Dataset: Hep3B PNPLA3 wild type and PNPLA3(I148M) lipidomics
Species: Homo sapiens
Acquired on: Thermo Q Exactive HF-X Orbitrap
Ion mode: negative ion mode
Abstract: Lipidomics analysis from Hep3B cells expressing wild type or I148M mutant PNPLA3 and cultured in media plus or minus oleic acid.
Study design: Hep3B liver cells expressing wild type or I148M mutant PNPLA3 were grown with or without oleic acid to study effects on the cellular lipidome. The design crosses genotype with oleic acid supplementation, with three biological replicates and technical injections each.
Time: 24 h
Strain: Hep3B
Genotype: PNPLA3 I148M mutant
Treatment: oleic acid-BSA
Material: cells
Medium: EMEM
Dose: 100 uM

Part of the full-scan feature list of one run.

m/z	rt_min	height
1543.165	11.81	2.6e5
804.209	11.81	1.6e5
791.081	11.81	1.4e5
795.591	11.81	1.2e5
736.584	11.81	9.9e4
798.002	11.81	9.0e4
805.228	11.81	7.9e4
792.070	11.81	7.9e4
797.081	11.81	6.9e4
731.540	11.83	2.0e5
823.549	11.83	1.9e5
1581.180	11.83	1.9e5
676.492	11.83	1.3e5
411.384	11.83	1.1e5
1539.132	11.83	7.9e4
933.579	11.84	1.9e5
797.742	11.84	7.3e4
849.620	11.84	6.8e4
650.498	11.86	3.1e5
1574.128	11.86	1.0e5
904.607	11.86	9.5e4
899.565	11.87	1.7e5
1050.695	11.87	1.3e5
920.517	11.87	8.9e4
920.564	11.87	7.9e4
499.435	11.87	6.6e4
732.547	11.87	6.3e4
1549.116	11.89	1.1e5
223.028	11.89	9.3e4
708.546	11.90	2.5e5
851.563	11.90	1.5e5
923.584	11.90	1.1e5
1575.131	11.90	9.8e4
870.481	11.90	7.6e4
239.059	11.90	6.1e4
407.168	11.90	4.0e4
790.627	11.91	1.3e5
926.536	11.91	1.2e5
249.978	11.91	1.2e5
1099.271	11.91	1.2e5
